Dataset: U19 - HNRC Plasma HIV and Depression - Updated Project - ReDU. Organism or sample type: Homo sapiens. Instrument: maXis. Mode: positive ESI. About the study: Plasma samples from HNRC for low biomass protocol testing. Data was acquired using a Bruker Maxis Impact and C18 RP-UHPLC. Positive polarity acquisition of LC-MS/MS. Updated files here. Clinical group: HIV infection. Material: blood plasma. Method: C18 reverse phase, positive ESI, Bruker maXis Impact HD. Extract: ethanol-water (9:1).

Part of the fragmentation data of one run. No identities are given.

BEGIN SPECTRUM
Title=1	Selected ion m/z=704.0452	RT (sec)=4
No. | m/z (Th) | rel_int
1 | 602.0193 | 11
2 | 603.0194 | 4
3 | 622.0236 | 4
4 | 644.0106 | 100
5 | 645.0168 | 12
END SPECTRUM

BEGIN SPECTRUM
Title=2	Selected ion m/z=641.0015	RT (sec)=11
No. | m/z (Th) | rel_int
1 | 214.9204 | 47
2 | 540.0092 | 32
3 | 550.7998 | 24
4 | 602.0217 | 100
5 | 622.0274 | 30
END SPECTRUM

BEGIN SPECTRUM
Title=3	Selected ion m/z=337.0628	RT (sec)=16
No. | m/z (Th) | rel_int
1 | 132.0041 | 58
2 | 146.0192 | 47
3 | 175.0490 | 17
4 | 178.0117 | 40
5 | 203.0775 | 39
6 | 204.0246 | 74
7 | 233.0554 | 23
8 | 261.0479 | 16
9 | 279.0572 | 63
10 | 337.0630 | 100
END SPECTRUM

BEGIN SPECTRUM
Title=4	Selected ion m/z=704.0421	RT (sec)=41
No. | m/z (Th) | rel_int
1 | 602.0208 | 8
2 | 622.0390 | 5
3 | 644.0109 | 100
4 | 645.0172 | 15
END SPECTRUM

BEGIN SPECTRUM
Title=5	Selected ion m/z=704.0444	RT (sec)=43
No. | m/z (Th) | rel_int
1 | 602.0201 | 10
2 | 622.0292 | 8
3 | 644.0098 | 100
4 | 645.0126 | 15
5 | 646.0230 | 5
END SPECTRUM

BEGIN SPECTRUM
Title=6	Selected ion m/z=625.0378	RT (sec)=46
No. | m/z (Th) | rel_int
1 | 393.9715 | 3
2 | 455.9880 | 2
3 | 475.9947 | 3
4 | 477.9900 | 4
5 | 540.0061 | 12
6 | 558.0169 | 4
7 | 622.0291 | 100
8 | 623.0316 | 19
END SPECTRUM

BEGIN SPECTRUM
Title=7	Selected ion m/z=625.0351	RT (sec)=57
No. | m/z (Th) | rel_int
1 | 393.9716 | 3
2 | 455.9889 | 2
3 | 475.9935 | 3
4 | 477.9907 | 4
5 | 540.0062 | 12
6 | 558.0163 | 4
7 | 622.0289 | 100
8 | 623.0316 | 19
END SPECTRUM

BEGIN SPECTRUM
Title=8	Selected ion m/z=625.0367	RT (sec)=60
No. | m/z (Th) | rel_int
1 | 393.9707 | 3
2 | 455.9881 | 2
3 | 475.9940 | 2
4 | 477.9902 | 4
5 | 540.0064 | 12
6 | 558.0168 | 4
7 | 622.0286 | 100
8 | 623.0317 | 19
END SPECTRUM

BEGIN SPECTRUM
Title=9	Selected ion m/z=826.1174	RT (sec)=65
No. | m/z (Th) | rel_int
1 | 146.0607 | 2
2 | 188.0712 | 34
3 | 189.0751 | 5
4 | 205.0974 | 19
5 | 622.0283 | 100
6 | 623.0298 | 13
7 | 624.0376 | 3
8 | 644.0145 | 2
END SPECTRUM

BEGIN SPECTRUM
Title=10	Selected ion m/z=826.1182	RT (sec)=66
No. | m/z (Th) | rel_int
1 | 188.0720 | 41
2 | 189.0779 | 6
3 | 205.0982 | 15
4 | 622.0278 | 100
5 | 623.0311 | 18
6 | 624.0324 | 2
END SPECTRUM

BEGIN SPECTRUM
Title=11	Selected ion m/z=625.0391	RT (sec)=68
No. | m/z (Th) | rel_int
1 | 393.9723 | 3
2 | 455.9894 | 2
3 | 475.9943 | 3
4 | 477.9902 | 5
5 | 540.0062 | 12
6 | 558.0186 | 4
7 | 622.0291 | 100
8 | 623.0317 | 19
END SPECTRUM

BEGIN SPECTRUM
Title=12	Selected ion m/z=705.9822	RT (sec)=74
No. | m/z (Th) | rel_int
1 | 582.0130 | 5
2 | 602.0247 | 12
3 | 622.0298 | 8
4 | 644.0081 | 100
5 | 645.0163 | 21
6 | 685.9858 | 4
7 | 705.9753 | 17
END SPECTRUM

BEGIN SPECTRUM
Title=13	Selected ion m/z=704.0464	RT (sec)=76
No. | m/z (Th) | rel_int
1 | 213.9907 | 5
2 | 602.0222 | 11
3 | 603.0250 | 5
4 | 622.0156 | 6
5 | 644.0108 | 100
6 | 645.0168 | 11
END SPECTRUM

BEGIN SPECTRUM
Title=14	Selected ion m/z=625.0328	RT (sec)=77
No. | m/z (Th) | rel_int
1 | 393.9724 | 3
2 | 455.9884 | 2
3 | 475.9962 | 3
4 | 477.9905 | 5
5 | 540.0066 | 13
6 | 558.0177 | 4
7 | 622.0289 | 100
8 | 623.0312 | 19
END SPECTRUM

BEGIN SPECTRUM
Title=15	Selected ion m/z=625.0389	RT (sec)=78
No. | m/z (Th) | rel_int
1 | 393.9726 | 2
2 | 475.9940 | 3
3 | 477.9904 | 4
4 | 540.0063 | 12
5 | 558.0175 | 4
6 | 622.0285 | 100
7 | 623.0316 | 20
END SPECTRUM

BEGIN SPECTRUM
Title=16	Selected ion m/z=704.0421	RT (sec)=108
No. | m/z (Th) | rel_int
1 | 80.9497 | 5
2 | 602.0232 | 21
3 | 644.0098 | 100
4 | 645.0162 | 17
5 | 685.9777 | 6
END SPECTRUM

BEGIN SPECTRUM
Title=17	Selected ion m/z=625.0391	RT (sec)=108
No. | m/z (Th) | rel_int
1 | 393.9716 | 3
2 | 455.9886 | 3
3 | 475.9947 | 2
4 | 477.9904 | 5
5 | 540.0062 | 13
6 | 558.0161 | 4
7 | 622.0284 | 100
8 | 623.0318 | 19
END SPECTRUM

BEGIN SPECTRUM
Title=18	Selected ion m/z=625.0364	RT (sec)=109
No. | m/z (Th) | rel_int
1 | 393.9709 | 3
2 | 455.9882 | 2
3 | 475.9931 | 3
4 | 477.9898 | 5
5 | 540.0065 | 12
6 | 558.0174 | 4
7 | 622.0289 | 100
8 | 623.0319 | 20
END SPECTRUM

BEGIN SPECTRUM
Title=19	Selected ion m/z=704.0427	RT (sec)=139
No. | m/z (Th) | rel_int
1 | 602.0267 | 16
2 | 622.0264 | 5
3 | 644.0112 | 100
4 | 645.0079 | 16
5 | 646.0274 | 5
END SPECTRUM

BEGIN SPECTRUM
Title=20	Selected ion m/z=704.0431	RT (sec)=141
No. | m/z (Th) | rel_int
1 | 84.0793 | 7
2 | 86.0957 | 6
3 | 582.0112 | 5
4 | 602.0243 | 13
5 | 644.0093 | 100
6 | 645.0145 | 30
END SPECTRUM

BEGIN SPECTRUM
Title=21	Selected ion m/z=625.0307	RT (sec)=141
No. | m/z (Th) | rel_int
1 | 393.9715 | 3
2 | 455.9889 | 2
3 | 475.9948 | 3
4 | 477.9904 | 5
5 | 540.0068 | 13
6 | 558.0169 | 4
7 | 622.0292 | 100
8 | 623.0323 | 19
END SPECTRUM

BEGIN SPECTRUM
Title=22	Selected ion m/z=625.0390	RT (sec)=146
No. | m/z (Th) | rel_int
1 | 393.9715 | 2
2 | 455.9878 | 2
3 | 475.9942 | 3
4 | 477.9893 | 4
5 | 540.0065 | 12
6 | 558.0167 | 4
7 | 622.0287 | 100
8 | 623.0314 | 19
END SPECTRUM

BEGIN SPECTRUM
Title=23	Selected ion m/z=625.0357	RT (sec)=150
No. | m/z (Th) | rel_int
1 | 393.9713 | 3
2 | 455.9871 | 2
3 | 475.9948 | 3
4 | 477.9910 | 5
5 | 540.0071 | 12
6 | 558.0179 | 4
7 | 622.0291 | 100
8 | 623.0309 | 20
END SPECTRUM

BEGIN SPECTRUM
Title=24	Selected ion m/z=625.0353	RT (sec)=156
No. | m/z (Th) | rel_int
1 | 393.9705 | 3
2 | 455.9889 | 2
3 | 475.9940 | 3
4 | 477.9911 | 4
5 | 540.0066 | 12
6 | 558.0175 | 4
7 | 622.0286 | 100
8 | 623.0317 | 19
END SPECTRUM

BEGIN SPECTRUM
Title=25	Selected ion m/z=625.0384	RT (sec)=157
No. | m/z (Th) | rel_int
1 | 393.9722 | 3
2 | 413.9772 | 2
3 | 455.9891 | 2
4 | 475.9956 | 3
5 | 477.9900 | 5
6 | 540.0060 | 13
7 | 558.0164 | 4
8 | 622.0286 | 100
9 | 623.0314 | 19
END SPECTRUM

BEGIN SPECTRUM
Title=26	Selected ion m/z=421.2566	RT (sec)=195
No. | m/z (Th) | rel_int
1 | 110.0713 | 90
2 | 178.1345 | 42
3 | 206.1299 | 9
4 | 223.1559 | 73
5 | 251.1511 | 100
6 | 252.1519 | 10
7 | 290.1616 | 86
8 | 291.1618 | 20
9 | 308.1725 | 57
10 | 393.2647 | 9
END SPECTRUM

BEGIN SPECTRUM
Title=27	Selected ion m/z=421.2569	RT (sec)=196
No. | m/z (Th) | rel_int
1 | 110.0715 | 100
2 | 138.0674 | 12
3 | 178.1353 | 31
4 | 223.1555 | 72
5 | 251.1510 | 79
6 | 252.1550 | 14
7 | 290.1619 | 86
8 | 291.1645 | 13
9 | 308.1727 | 32
10 | 393.2627 | 12
END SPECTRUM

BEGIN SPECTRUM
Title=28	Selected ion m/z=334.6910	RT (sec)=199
No. | m/z (Th) | rel_int
1 | 86.0953 | 21
2 | 110.0717 | 100
3 | 197.1041 | 11
4 | 225.0995 | 18
5 | 234.1361 | 16
6 | 248.1146 | 12
7 | 251.1511 | 14
8 | 260.1141 | 24
9 | 278.1250 | 21
10 | 296.1362 | 29
END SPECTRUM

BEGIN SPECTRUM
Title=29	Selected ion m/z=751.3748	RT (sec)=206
No. | m/z (Th) | rel_int
1 | 104.0547 | 4
2 | 112.0875 | 5
3 | 129.0530 | 13
4 | 175.1186 | 13
5 | 261.0927 | 11
6 | 382.2069 | 5
7 | 500.2783 | 6
8 | 500.7827 | 5
9 | 621.8485 | 6
10 | 751.3749 | 100
END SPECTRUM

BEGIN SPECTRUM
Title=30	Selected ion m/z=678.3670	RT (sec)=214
No. | m/z (Th) | rel_int
1 | 173.1292 | 100
2 | 174.1316 | 9
3 | 175.1184 | 16
4 | 201.1237 | 33
5 | 240.1344 | 13
6 | 258.1465 | 30
7 | 327.1669 | 10
8 | 625.3289 | 8
9 | 642.3586 | 29
10 | 643.3609 | 9
END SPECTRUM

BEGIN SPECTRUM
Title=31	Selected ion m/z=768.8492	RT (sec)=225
No. | m/z (Th) | rel_int
1 | 187.0719 | 50
2 | 274.1034 | 24
3 | 313.1145 | 18
4 | 445.2524 | 59
5 | 574.2915 | 38
6 | 645.3322 | 100
7 | 646.3358 | 30
8 | 758.4184 | 40
9 | 759.4213 | 18
10 | 768.8499 | 20
END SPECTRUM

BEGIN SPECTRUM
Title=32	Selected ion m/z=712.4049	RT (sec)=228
No. | m/z (Th) | rel_int
1 | 70.0669 | 9
2 | 167.0352 | 7
3 | 175.1193 | 10
4 | 183.1515 | 17
5 | 185.1290 | 7
6 | 357.7255 | 13
7 | 611.8320 | 7
8 | 620.3522 | 13
9 | 620.8538 | 8
10 | 712.4070 | 100
END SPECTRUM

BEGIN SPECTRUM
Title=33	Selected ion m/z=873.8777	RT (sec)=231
No. | m/z (Th) | rel_int
1 | 156.0771 | 21
2 | 230.0790 | 13
3 | 240.1333 | 12
4 | 369.2007 | 14
5 | 440.2365 | 11
6 | 497.2001 | 17
7 | 527.2681 | 45
8 | 674.3388 | 21
9 | 865.3646 | 25
10 | 873.8723 | 100
END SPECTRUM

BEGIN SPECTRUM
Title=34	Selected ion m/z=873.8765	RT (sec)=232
No. | m/z (Th) | rel_int
1 | 230.0768 | 28
2 | 268.1324 | 25
3 | 369.2004 | 32
4 | 440.2393 | 29
5 | 497.1974 | 27
6 | 527.2671 | 37
7 | 674.3373 | 40
8 | 740.3126 | 25
9 | 821.4050 | 22
10 | 873.8738 | 100
END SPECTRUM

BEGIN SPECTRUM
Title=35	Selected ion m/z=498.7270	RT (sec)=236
No. | m/z (Th) | rel_int
1 | 110.0715 | 28
2 | 120.0810 | 100
3 | 121.0843 | 10
4 | 166.0876 | 19
5 | 187.1076 | 6
6 | 225.1019 | 7
7 | 334.1528 | 9
8 | 352.1657 | 13
9 | 353.1746 | 4
10 | 478.2050 | 5
END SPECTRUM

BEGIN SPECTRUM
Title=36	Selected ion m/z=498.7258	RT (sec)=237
No. | m/z (Th) | rel_int
1 | 110.0718 | 30
2 | 120.0810 | 100
3 | 121.0842 | 10
4 | 166.0864 | 20
5 | 225.1016 | 11
6 | 237.1327 | 5
7 | 334.1508 | 11
8 | 351.1410 | 6
9 | 352.1619 | 27
10 | 353.1624 | 5
END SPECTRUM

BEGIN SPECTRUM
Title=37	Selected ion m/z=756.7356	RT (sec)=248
No. | m/z (Th) | rel_int
1 | 86.0952 | 13
2 | 101.0725 | 9
3 | 173.1296 | 100
4 | 186.0886 | 7
5 | 201.1248 | 40
6 | 240.1367 | 11
7 | 258.1453 | 14
8 | 263.1394 | 7
9 | 434.2027 | 14
10 | 443.2872 | 8
END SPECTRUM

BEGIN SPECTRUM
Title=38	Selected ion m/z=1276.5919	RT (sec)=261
No. | m/z (Th) | rel_int
1 | 187.1451 | 27
2 | 215.1395 | 29
3 | 344.1828 | 100
4 | 471.1838 | 41
5 | 1047.9648 | 38
6 | 1048.4658 | 36
7 | 1048.9550 | 25
8 | 1169.5238 | 52
9 | 1170.5238 | 38
10 | 1276.5924 | 27
END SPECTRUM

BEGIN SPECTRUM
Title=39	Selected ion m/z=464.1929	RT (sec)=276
No. | m/z (Th) | rel_int
1 | 137.0607 | 10
2 | 143.0510 | 5
3 | 163.0772 | 3
4 | 175.0747 | 6
5 | 203.0711 | 88
6 | 204.0741 | 27
7 | 205.0787 | 6
8 | 288.1622 | 100
9 | 289.1668 | 29
10 | 290.1653 | 5
END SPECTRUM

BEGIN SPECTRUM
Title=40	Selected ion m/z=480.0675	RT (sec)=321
No. | m/z (Th) | rel_int
1 | 304.0359 | 100
2 | 305.0394 | 16
3 | 306.0326 | 32
4 | 307.0361 | 3
END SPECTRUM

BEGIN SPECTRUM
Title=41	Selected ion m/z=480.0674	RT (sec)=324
No. | m/z (Th) | rel_int
1 | 126.0232 | 3
2 | 201.1647 | 4
3 | 304.0363 | 100
4 | 305.0387 | 17
5 | 306.0321 | 38
6 | 307.0386 | 3
END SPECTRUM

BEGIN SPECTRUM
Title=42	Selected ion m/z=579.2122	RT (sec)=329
No. | m/z (Th) | rel_int
1 | 231.1011 | 3
2 | 367.1631 | 3
3 | 385.1685 | 42
4 | 386.1761 | 5
5 | 403.1817 | 100
6 | 404.1846 | 29
7 | 421.1886 | 22
8 | 422.1904 | 6
END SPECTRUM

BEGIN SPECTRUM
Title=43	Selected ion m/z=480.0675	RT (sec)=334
No. | m/z (Th) | rel_int
1 | 85.0290 | 3
2 | 113.0231 | 4
3 | 131.0349 | 2
4 | 250.1780 | 3
5 | 304.0356 | 100
6 | 305.0404 | 15
7 | 306.0329 | 34
8 | 307.0377 | 3
END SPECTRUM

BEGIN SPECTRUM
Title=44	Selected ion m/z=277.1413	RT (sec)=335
No. | m/z (Th) | rel_int
1 | 84.9594 | 8
2 | 95.0851 | 5
3 | 173.0531 | 10
4 | 201.0468 | 100
5 | 219.0562 | 65
6 | 220.0634 | 8
END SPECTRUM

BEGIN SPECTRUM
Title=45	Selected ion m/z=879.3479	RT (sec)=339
No. | m/z (Th) | rel_int
1 | 319.0837 | 6
2 | 325.0995 | 3
3 | 337.0940 | 13
4 | 338.0978 | 2
5 | 355.1064 | 36
6 | 356.1133 | 5
7 | 599.2171 | 100
8 | 600.2206 | 41
9 | 601.2205 | 10
10 | 603.2073 | 2
END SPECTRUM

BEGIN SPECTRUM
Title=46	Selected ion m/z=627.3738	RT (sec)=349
No. | m/z (Th) | rel_int
1 | 161.1343 | 8
2 | 163.1465 | 8
3 | 215.1814 | 7
4 | 243.2107 | 7
5 | 397.3104 | 16
6 | 415.3200 | 92
7 | 416.3245 | 28
8 | 542.0132 | 9
9 | 624.0340 | 100
10 | 625.0362 | 14
END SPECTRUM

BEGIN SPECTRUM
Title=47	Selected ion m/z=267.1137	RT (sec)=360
No. | m/z (Th) | rel_int
1 | 135.0445 | 10
2 | 139.0390 | 13
3 | 153.0544 | 25
4 | 209.1180 | 100
5 | 210.1207 | 18
END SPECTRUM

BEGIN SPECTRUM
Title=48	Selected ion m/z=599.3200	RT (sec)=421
No. | m/z (Th) | rel_int
1 | 98.9838 | 10
2 | 135.1174 | 5
3 | 155.0117 | 25
4 | 188.0931 | 9
5 | 220.0394 | 7
6 | 265.2517 | 8
7 | 335.0803 | 6
8 | 339.2915 | 100
9 | 340.2932 | 23
10 | 516.3130 | 10
END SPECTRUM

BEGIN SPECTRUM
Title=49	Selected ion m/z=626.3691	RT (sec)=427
No. | m/z (Th) | rel_int
1 | 456.9901 | 3
2 | 478.9891 | 3
3 | 540.0114 | 4
4 | 541.0085 | 12
5 | 542.0106 | 4
6 | 542.3239 | 4
7 | 559.0189 | 4
8 | 622.0295 | 4
9 | 623.0311 | 100
10 | 624.0347 | 29
END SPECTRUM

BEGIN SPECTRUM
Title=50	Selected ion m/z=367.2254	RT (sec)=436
No. | m/z (Th) | rel_int
1 | 146.0990 | 46
2 | 365.1332 | 100
END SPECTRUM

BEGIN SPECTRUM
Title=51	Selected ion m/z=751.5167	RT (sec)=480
No. | m/z (Th) | rel_int
1 | 493.3908 | 3
2 | 751.5172 | 100
END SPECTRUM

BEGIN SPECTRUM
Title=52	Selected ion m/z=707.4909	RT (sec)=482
No. | m/z (Th) | rel_int
1 | 109.1010 | 1
2 | 707.4924 | 100
END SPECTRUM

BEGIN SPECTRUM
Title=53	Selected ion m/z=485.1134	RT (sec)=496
No. | m/z (Th) | rel_int
1 | 80.9492 | 11
2 | 95.0864 | 6
3 | 219.1162 | 5
4 | 253.1483 | 6
5 | 485.1119 | 100
END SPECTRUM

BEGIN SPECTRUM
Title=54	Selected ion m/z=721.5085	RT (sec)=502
No. | m/z (Th) | rel_int
1 | 721.4094 | 4
2 | 721.5067 | 100
END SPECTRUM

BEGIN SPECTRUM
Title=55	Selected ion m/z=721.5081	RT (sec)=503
No. | m/z (Th) | rel_int
1 | 256.8185 | 4
2 | 373.2137 | 5
3 | 721.5087 | 100
END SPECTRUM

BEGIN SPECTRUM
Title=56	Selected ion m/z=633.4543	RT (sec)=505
No. | m/z (Th) | rel_int
1 | 305.2490 | 3
2 | 631.4538 | 2
3 | 633.4564 | 100
END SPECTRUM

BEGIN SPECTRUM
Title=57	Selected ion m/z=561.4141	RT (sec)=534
No. | m/z (Th) | rel_int
1 | 177.1120 | 3
2 | 339.2526 | 3
3 | 525.3110 | 4
4 | 544.4026 | 3
5 | 559.1315 | 63
6 | 559.4225 | 14
7 | 561.4141 | 100
END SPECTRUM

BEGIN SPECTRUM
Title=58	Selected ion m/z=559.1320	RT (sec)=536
No. | m/z (Th) | rel_int
1 | 223.0642 | 4
2 | 224.0701 | 3
3 | 225.0541 | 4
4 | 268.9958 | 2
5 | 299.0662 | 3
6 | 301.0604 | 6
7 | 355.0717 | 3
8 | 357.0647 | 5
9 | 358.0749 | 3
10 | 559.1310 | 100
END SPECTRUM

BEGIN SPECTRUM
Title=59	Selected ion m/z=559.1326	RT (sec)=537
No. | m/z (Th) | rel_int
1 | 223.0641 | 4
2 | 225.0546 | 6
3 | 227.0467 | 4
4 | 286.0153 | 4
5 | 287.0073 | 7
6 | 299.0587 | 6
7 | 301.0637 | 7
8 | 355.0728 | 4
9 | 357.0713 | 8
10 | 559.1309 | 100
END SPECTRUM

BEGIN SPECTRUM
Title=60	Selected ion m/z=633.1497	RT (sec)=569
No. | m/z (Th) | rel_int
1 | 223.0661 | 3
2 | 224.0668 | 4
3 | 225.0620 | 4
4 | 299.0652 | 4
5 | 355.0717 | 8
6 | 356.0702 | 6
7 | 357.0702 | 13
8 | 358.0695 | 3
9 | 374.1028 | 3
10 | 633.1501 | 100
END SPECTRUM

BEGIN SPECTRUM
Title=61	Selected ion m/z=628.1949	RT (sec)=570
No. | m/z (Th) | rel_int
1 | 223.0640 | 52
2 | 225.0437 | 22
3 | 281.0522 | 16
4 | 285.0090 | 38
5 | 299.0632 | 37
6 | 355.0708 | 100
7 | 356.0703 | 36
8 | 357.0678 | 24
9 | 359.0303 | 22
10 | 371.1028 | 15
END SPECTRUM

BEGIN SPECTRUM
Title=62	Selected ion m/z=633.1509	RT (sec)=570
No. | m/z (Th) | rel_int
1 | 223.0653 | 7
2 | 225.0610 | 4
3 | 286.0112 | 3
4 | 301.0583 | 5
5 | 355.0718 | 7
6 | 356.0696 | 5
7 | 357.0696 | 13
8 | 358.0692 | 4
9 | 361.0276 | 4
10 | 633.1505 | 100
END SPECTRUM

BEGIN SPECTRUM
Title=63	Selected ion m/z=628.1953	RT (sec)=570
No. | m/z (Th) | rel_int
1 | 223.0641 | 50
2 | 224.0638 | 14
3 | 225.0433 | 24
4 | 281.0514 | 14
5 | 285.0103 | 40
6 | 299.0630 | 44
7 | 355.0709 | 100
8 | 356.0722 | 32
9 | 357.0686 | 29
10 | 359.0325 | 22
END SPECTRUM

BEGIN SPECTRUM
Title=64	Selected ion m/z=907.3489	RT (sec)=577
No. | m/z (Th) | rel_int
1 | 515.1936 | 1
2 | 651.3810 | 1
3 | 768.2994 | 1
4 | 886.3699 | 1
5 | 887.3621 | 1
6 | 907.3506 | 100
END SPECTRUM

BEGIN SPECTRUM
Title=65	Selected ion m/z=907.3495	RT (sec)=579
No. | m/z (Th) | rel_int
1 | 907.3511 | 100
END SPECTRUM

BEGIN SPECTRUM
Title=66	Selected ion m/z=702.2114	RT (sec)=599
No. | m/z (Th) | rel_int
1 | 223.0643 | 47
2 | 281.0518 | 16
3 | 285.0123 | 16
4 | 299.0635 | 40
5 | 355.0700 | 100
6 | 356.0727 | 31
7 | 357.0702 | 18
8 | 359.0299 | 39
9 | 371.1009 | 20
10 | 429.0911 | 21
END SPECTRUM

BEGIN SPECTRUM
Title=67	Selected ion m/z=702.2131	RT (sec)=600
No. | m/z (Th) | rel_int
1 | 223.0647 | 49
2 | 225.0436 | 21
3 | 285.0111 | 30
4 | 299.0637 | 50
5 | 355.0713 | 100
6 | 356.0712 | 46
7 | 357.0687 | 26
8 | 359.0286 | 48
9 | 371.1022 | 30
10 | 429.0883 | 30
END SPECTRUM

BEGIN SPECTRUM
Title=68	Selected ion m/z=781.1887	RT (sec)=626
No. | m/z (Th) | rel_int
1 | 223.0634 | 8
2 | 285.0102 | 6
3 | 299.0640 | 10
4 | 355.0715 | 14
5 | 356.0724 | 11
6 | 357.0681 | 16
7 | 359.0278 | 6
8 | 361.0282 | 7
9 | 373.0992 | 7
10 | 781.1890 | 100
END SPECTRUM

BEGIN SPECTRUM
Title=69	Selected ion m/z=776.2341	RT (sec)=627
No. | m/z (Th) | rel_int
1 | 223.0639 | 30
2 | 285.0104 | 20
3 | 299.0629 | 45
4 | 300.0620 | 17
5 | 355.0702 | 100
6 | 356.0719 | 36
7 | 357.0675 | 18
8 | 359.0281 | 35
9 | 371.1017 | 39
10 | 429.0895 | 26
END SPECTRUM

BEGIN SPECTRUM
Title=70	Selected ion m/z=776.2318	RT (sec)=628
No. | m/z (Th) | rel_int
1 | 223.0641 | 28
2 | 281.0525 | 16
3 | 285.0109 | 17
4 | 299.0632 | 46
5 | 355.0709 | 100
6 | 356.0712 | 32
7 | 357.0690 | 19
8 | 359.0289 | 35
9 | 371.1021 | 29
10 | 429.0894 | 17
END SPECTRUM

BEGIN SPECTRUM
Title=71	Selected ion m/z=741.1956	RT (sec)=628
No. | m/z (Th) | rel_int
1 | 149.0451 | 46
2 | 167.0549 | 34
3 | 221.0859 | 18
4 | 239.0907 | 24
5 | 281.0524 | 39
6 | 299.0610 | 100
7 | 300.0639 | 39
8 | 344.9732 | 21
9 | 359.0298 | 45
10 | 415.0385 | 21
END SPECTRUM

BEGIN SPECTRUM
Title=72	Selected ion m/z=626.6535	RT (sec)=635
No. | m/z (Th) | rel_int
1 | 190.9029 | 9
2 | 355.0684 | 8
3 | 477.9867 | 7
4 | 541.0014 | 14
5 | 542.0125 | 10
6 | 559.0187 | 6
7 | 622.0316 | 9
8 | 623.0318 | 92
9 | 624.0361 | 100
10 | 625.0350 | 16
END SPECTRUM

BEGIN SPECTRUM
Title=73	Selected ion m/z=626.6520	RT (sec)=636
No. | m/z (Th) | rel_int
1 | 190.9019 | 10
2 | 299.0642 | 8
3 | 355.0689 | 8
4 | 540.0092 | 6
5 | 541.0113 | 13
6 | 542.0114 | 5
7 | 559.0250 | 6
8 | 623.0336 | 100
9 | 624.0341 | 80
10 | 625.0272 | 10
END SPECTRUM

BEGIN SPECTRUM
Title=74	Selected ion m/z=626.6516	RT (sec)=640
No. | m/z (Th) | rel_int
1 | 331.9536 | 6
2 | 355.0701 | 8
3 | 394.9725 | 6
4 | 541.0016 | 11
5 | 542.0101 | 6
6 | 559.0125 | 7
7 | 622.0319 | 9
8 | 623.0322 | 89
9 | 624.0319 | 100
10 | 625.0327 | 16
END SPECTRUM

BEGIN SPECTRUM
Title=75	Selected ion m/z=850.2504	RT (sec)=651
No. | m/z (Th) | rel_int
1 | 223.0651 | 20
2 | 285.0111 | 15
3 | 299.0627 | 32
4 | 355.0710 | 100
5 | 356.0707 | 25
6 | 357.0672 | 15
7 | 359.0293 | 24
8 | 371.1024 | 38
9 | 372.1029 | 16
10 | 429.0894 | 22
END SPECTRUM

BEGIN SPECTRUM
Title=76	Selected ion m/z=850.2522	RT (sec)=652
No. | m/z (Th) | rel_int
1 | 223.0645 | 22
2 | 285.0103 | 17
3 | 299.0630 | 33
4 | 355.0701 | 100
5 | 356.0710 | 32
6 | 357.0685 | 19
7 | 359.0288 | 32
8 | 371.1027 | 40
9 | 372.1019 | 13
10 | 429.0897 | 25
END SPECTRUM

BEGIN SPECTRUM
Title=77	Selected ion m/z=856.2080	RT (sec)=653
No. | m/z (Th) | rel_int
1 | 223.0638 | 21
2 | 299.0643 | 28
3 | 355.0688 | 65
4 | 356.0709 | 58
5 | 357.0690 | 71
6 | 358.0691 | 27
7 | 360.0321 | 28
8 | 361.0272 | 25
9 | 373.0989 | 26
10 | 856.2074 | 100
END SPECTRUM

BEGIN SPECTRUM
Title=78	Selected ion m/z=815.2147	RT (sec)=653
No. | m/z (Th) | rel_int
1 | 149.0435 | 27
2 | 225.0444 | 21
3 | 239.0956 | 49
4 | 285.0112 | 31
5 | 299.0642 | 75
6 | 300.0650 | 20
7 | 355.0697 | 100
8 | 356.0728 | 29
9 | 359.0277 | 33
10 | 415.0376 | 25
END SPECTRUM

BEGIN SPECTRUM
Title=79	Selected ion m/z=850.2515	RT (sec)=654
No. | m/z (Th) | rel_int
1 | 223.0648 | 28
2 | 285.0108 | 21
3 | 299.0630 | 34
4 | 355.0712 | 100
5 | 356.0717 | 36
6 | 357.0697 | 22
7 | 359.0302 | 37
8 | 371.1015 | 34
9 | 372.1020 | 12
10 | 429.0882 | 22
END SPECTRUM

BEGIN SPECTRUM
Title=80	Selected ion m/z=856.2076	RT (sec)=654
No. | m/z (Th) | rel_int
1 | 299.0628 | 30
2 | 355.0729 | 71
3 | 356.0727 | 61
4 | 357.0695 | 78
5 | 358.0698 | 32
6 | 359.0307 | 33
7 | 361.0262 | 28
8 | 371.1017 | 26
9 | 373.0991 | 30
10 | 856.2067 | 100
END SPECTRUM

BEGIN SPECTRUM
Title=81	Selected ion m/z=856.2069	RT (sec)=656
No. | m/z (Th) | rel_int
1 | 301.0601 | 23
2 | 355.0705 | 62
3 | 356.0717 | 62
4 | 357.0682 | 100
5 | 361.0277 | 27
6 | 372.1006 | 42
7 | 373.1002 | 26
8 | 430.0867 | 24
9 | 431.0859 | 23
10 | 856.2103 | 91
END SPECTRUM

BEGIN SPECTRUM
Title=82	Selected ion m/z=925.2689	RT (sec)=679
No. | m/z (Th) | rel_int
1 | 223.0639 | 16
2 | 299.0631 | 27
3 | 355.0707 | 100
4 | 356.0715 | 34
5 | 357.0701 | 22
6 | 359.0299 | 30
7 | 371.1014 | 47
8 | 372.1020 | 20
9 | 429.0887 | 36
10 | 430.0908 | 17
END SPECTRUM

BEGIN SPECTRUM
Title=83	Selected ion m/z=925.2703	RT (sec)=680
No. | m/z (Th) | rel_int
1 | 223.0651 | 18
2 | 299.0626 | 29
3 | 355.0711 | 100
4 | 356.0717 | 40
5 | 357.0695 | 21
6 | 359.0299 | 34
7 | 371.1013 | 45
8 | 372.1028 | 19
9 | 429.0891 | 33
10 | 430.0917 | 18
END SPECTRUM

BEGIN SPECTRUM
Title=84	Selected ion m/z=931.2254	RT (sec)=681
No. | m/z (Th) | rel_int
1 | 355.0727 | 50
2 | 356.0746 | 41
3 | 357.0690 | 78
4 | 358.0651 | 29
5 | 360.0336 | 20
6 | 361.0312 | 31
7 | 373.0967 | 20
8 | 431.0899 | 24
9 | 929.2228 | 100
10 | 931.2220 | 80
END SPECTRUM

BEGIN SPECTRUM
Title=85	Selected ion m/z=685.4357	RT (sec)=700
No. | m/z (Th) | rel_int
1 | 685.4362 | 100
END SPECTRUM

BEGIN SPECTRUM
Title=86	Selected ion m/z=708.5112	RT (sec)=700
No. | m/z (Th) | rel_int
1 | 439.2047 | 9
2 | 495.2675 | 83
3 | 496.2708 | 26
4 | 551.3323 | 77
5 | 552.3323 | 44
6 | 607.3915 | 100
7 | 608.3946 | 34
8 | 663.4545 | 81
9 | 664.4559 | 51
10 | 665.4615 | 12
END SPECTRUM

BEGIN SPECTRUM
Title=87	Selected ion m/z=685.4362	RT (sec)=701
No. | m/z (Th) | rel_int
1 | 685.2963 | 1
2 | 685.4357 | 100
END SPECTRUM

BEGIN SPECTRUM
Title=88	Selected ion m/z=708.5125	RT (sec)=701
No. | m/z (Th) | rel_int
1 | 439.2024 | 11
2 | 495.2683 | 66
3 | 496.2714 | 25
4 | 551.3288 | 100
5 | 552.3314 | 30
6 | 607.3916 | 87
7 | 608.3961 | 41
8 | 609.3963 | 8
9 | 663.4532 | 71
10 | 664.4582 | 27
END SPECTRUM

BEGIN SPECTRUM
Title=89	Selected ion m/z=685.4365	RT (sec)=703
No. | m/z (Th) | rel_int
1 | 685.4359 | 100
END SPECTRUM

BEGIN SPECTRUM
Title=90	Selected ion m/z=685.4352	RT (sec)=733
No. | m/z (Th) | rel_int
1 | 137.0600 | 4
2 | 158.9627 | 6
3 | 216.9208 | 3
4 | 226.9538 | 4
5 | 233.1153 | 3
6 | 685.4360 | 100
END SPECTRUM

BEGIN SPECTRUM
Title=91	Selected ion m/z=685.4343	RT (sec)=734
No. | m/z (Th) | rel_int
1 | 158.9650 | 10
2 | 162.0533 | 4
3 | 175.0352 | 7
4 | 184.9814 | 5
5 | 191.0381 | 5
6 | 211.0933 | 4
7 | 216.9250 | 11
8 | 226.9523 | 5
9 | 683.6278 | 5
10 | 685.4364 | 100
END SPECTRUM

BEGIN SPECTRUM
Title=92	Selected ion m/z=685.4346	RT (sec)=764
No. | m/z (Th) | rel_int
1 | 64.9797 | 9
2 | 90.9752 | 10
3 | 132.9847 | 7
4 | 135.0031 | 5
5 | 158.9623 | 11
6 | 175.0349 | 6
7 | 209.0795 | 6
8 | 226.9514 | 7
9 | 443.2267 | 5
10 | 685.4357 | 100
END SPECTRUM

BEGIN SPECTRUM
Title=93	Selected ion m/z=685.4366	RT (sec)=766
No. | m/z (Th) | rel_int
1 | 135.0013 | 5
2 | 158.9654 | 6
3 | 161.0209 | 6
4 | 191.0294 | 4
5 | 204.0598 | 5
6 | 205.0489 | 4
7 | 216.9229 | 4
8 | 221.1165 | 4
9 | 226.9501 | 6
10 | 685.4368 | 100
END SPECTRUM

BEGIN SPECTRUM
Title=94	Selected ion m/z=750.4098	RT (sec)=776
No. | m/z (Th) | rel_int
1 | 135.0040 | 7
2 | 184.9826 | 6
3 | 205.0547 | 6
4 | 216.9244 | 6
5 | 226.9553 | 26
6 | 412.9397 | 6
7 | 709.3766 | 100
8 | 710.3859 | 49
9 | 711.3756 | 60
10 | 712.3757 | 18
END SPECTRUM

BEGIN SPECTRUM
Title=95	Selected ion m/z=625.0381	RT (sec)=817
No. | m/z (Th) | rel_int
1 | 393.9720 | 3
2 | 455.9874 | 2
3 | 475.9938 | 3
4 | 477.9892 | 4
5 | 540.0065 | 12
6 | 558.0172 | 4
7 | 622.0289 | 100
8 | 623.0319 | 18
END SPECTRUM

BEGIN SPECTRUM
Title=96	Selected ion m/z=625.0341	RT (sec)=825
No. | m/z (Th) | rel_int
1 | 393.9722 | 3
2 | 455.9873 | 3
3 | 475.9943 | 2
4 | 477.9894 | 4
5 | 540.0060 | 12
6 | 558.0183 | 3
7 | 622.0289 | 100
8 | 623.0314 | 19
END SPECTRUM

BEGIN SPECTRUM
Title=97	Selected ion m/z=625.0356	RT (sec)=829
No. | m/z (Th) | rel_int
1 | 393.9717 | 3
2 | 455.9881 | 2
3 | 475.9947 | 3
4 | 477.9907 | 5
5 | 540.0067 | 12
6 | 558.0169 | 4
7 | 622.0287 | 100
8 | 623.0320 | 19
END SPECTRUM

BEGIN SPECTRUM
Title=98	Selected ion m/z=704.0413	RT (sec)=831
No. | m/z (Th) | rel_int
1 | 602.0241 | 5
2 | 622.0429 | 5
3 | 644.0078 | 100
4 | 645.0172 | 11
5 | 685.9835 | 4
END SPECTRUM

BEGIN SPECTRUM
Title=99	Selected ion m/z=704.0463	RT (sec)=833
No. | m/z (Th) | rel_int
1 | 516.8790 | 5
2 | 602.0221 | 11
3 | 603.0220 | 4
4 | 644.0079 | 100
5 | 645.0150 | 20
END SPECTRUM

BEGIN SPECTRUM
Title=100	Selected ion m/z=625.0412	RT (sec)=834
No. | m/z (Th) | rel_int
1 | 393.9713 | 3
2 | 455.9868 | 2
3 | 475.9945 | 2
4 | 477.9899 | 4
5 | 540.0060 | 12
6 | 558.0181 | 4
7 | 622.0286 | 100
8 | 623.0316 | 19
END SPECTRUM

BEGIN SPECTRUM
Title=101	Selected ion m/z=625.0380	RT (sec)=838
No. | m/z (Th) | rel_int
1 | 393.9705 | 3
2 | 455.9868 | 2
3 | 475.9944 | 3
4 | 477.9892 | 5
5 | 540.0060 | 11
6 | 558.0178 | 4
7 | 622.0283 | 100
8 | 623.0316 | 19
END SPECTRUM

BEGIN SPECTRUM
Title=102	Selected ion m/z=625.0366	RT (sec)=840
No. | m/z (Th) | rel_int
1 | 393.9716 | 3
2 | 455.9890 | 2
3 | 475.9947 | 2
4 | 477.9903 | 4
5 | 540.0063 | 11
6 | 558.0165 | 4
7 | 622.0287 | 100
8 | 623.0316 | 19
END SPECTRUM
